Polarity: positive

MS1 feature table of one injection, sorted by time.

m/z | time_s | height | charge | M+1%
228.978 | 23 | 2.0e3 | - | -
277.103 | 24 | 1.3e4 | - | -
324.061 | 24 | 1.1e4 | - | -
247.044 | 24 | 1.0e4 | - | -
348.072 | 24 | 7.4e3 | - | -
314.089 | 24 | 5.1e3 | - | -
353.096 | 24 | 4.8e3 | 2 | 32
228.081 | 24 | 4.7e3 | - | -
188.130 | 24 | 4.6e3 | - | -
362.015 | 24 | 4.6e3 | - | -
368.026 | 24 | 3.9e3 | - | -
299.088 | 24 | 3.7e3 | - | -
327.069 | 24 | 3.0e3 | - | -
139.087 | 24 | 2.9e3 | - | -
515.149 | 24 | 2.8e3 | 2 | 35
596.180 | 24 | 2.3e3 | 2 | 61
100.111 | 24 | 2.3e3 | - | -
384.000 | 24 | 2.0e3 | - | -
246.097 | 24 | 2.0e3 | - | -
431.046 | 24 | 2.0e3 | - | -
192.160 | 24 | 9.6e3 | 1 | 9
405.213 | 24 | 2.3e3 | - | -
125.070 | 24 | 2.2e3 | - | -
316.995 | 24 | 1.1e4 | 1 | 7
234.134 | 24 | 7.4e3 | - | -
223.965 | 24 | 3.4e3 | - | -
207.986 | 24 | 3.1e3 | - | -
186.114 | 24 | 2.2e3 | - | -
192.031 | 25 | 3.2e3 | - | -
131.930 | 25 | 5.9e3 | - | -
161.979 | 25 | 4.6e3 | - | -
272.068 | 25 | 3.4e3 | - | -
172.957 | 25 | 6.4e3 | - | -
193.931 | 25 | 5.1e3 | - | -
115.958 | 25 | 3.1e3 | - | -
270.959 | 25 | 2.7e3 | - | -
174.954 | 25 | 2.6e3 | - | -
249.046 | 26 | 4.6e3 | 1 | 26
237.077 | 26 | 2.3e3 | - | -
245.917 | 26 | 2.1e3 | - | -
133.927 | 26 | 2.1e3 | - | -
130.527 | 26 | 8.7e3 | - | -
185.116 | 26 | 4.6e3 | - | -
204.999 | 26 | 3.3e3 | - | -
218.154 | 26 | 7.8e3 | 1 | 19
139.532 | 26 | 5.9e3 | - | -
200.046 | 26 | 4.4e3 | 2 | 17
179.991 | 26 | 3.2e3 | - | -
144.981 | 26 | 2.2e3 | - | -
261.911 | 27 | 2.2e3 | - | -
214.918 | 27 | 6.0e3 | - | -
282.016 | 27 | 3.5e3 | - | -
233.915 | 27 | 2.3e3 | - | -
218.983 | 27 | 8.0e3 | - | -
169.037 | 27 | 4.0e3 | - | -
195.969 | 28 | 1.2e4 | - | -
266.888 | 28 | 2.7e3 | - | -
279.917 | 28 | 2.0e3 | - | -
165.049 | 30 | 3.4e3 | - | -
111.009 | 30 | 2.6e3 | - | -
112.979 | 30 | 3.2e3 | - | -
255.010 | 30 | 2.1e3 | - | -
142.977 | 30 | 6.3e3 | - | -
123.040 | 30 | 4.5e3 | - | -
146.029 | 31 | 4.0e3 | - | -
165.046 | 31 | 3.6e3 | - | -
112.006 | 31 | 3.0e3 | - | -
307.914 | 31 | 2.5e3 | - | -
187.059 | 31 | 2.3e3 | - | -
325.925 | 31 | 2.2e3 | - | -
290.948 | 31 | 2.1e3 | - | -
159.968 | 31 | 7.2e3 | - | -
255.945 | 31 | 3.7e3 | - | -
192.032 | 31 | 2.9e3 | - | -
273.955 | 31 | 1.3e4 | - | -
77.039 | 31 | 1.2e4 | - | -
194.154 | 31 | 9.7e3 | - | -
231.909 | 31 | 7.7e3 | - | -
280.097 | 31 | 7.0e3 | - | -
100.110 | 31 | 5.5e3 | - | -
264.075 | 31 | 3.1e3 | - | -
160.134 | 32 | 1.1e4 | 1 | 9
182.985 | 32 | 3.4e3 | - | -
125.070 | 32 | 2.6e3 | - | -
167.549 | 32 | 2.4e3 | - | -
202.037 | 32 | 5.3e3 | - | -
193.929 | 32 | 2.8e3 | - | -
515.145 | 32 | 9.6e3 | 2 | 42
327.064 | 32 | 5.8e3 | - | -
113.034 | 33 | 9.0e3 | - | -
346.039 | 33 | 7.3e3 | - | -
596.172 | 33 | 7.0e3 | 2 | 47
362.008 | 33 | 5.3e3 | - | -
186.111 | 33 | 4.8e3 | - | -
280.092 | 33 | 2.7e3 | - | -
380.018 | 33 | 2.2e3 | - | -
324.060 | 33 | 1.3e4 | - | -
262.130 | 33 | 7.8e3 | 1 | 13
192.159 | 33 | 7.1e3 | - | -
248.062 | 33 | 3.7e3 | - | -
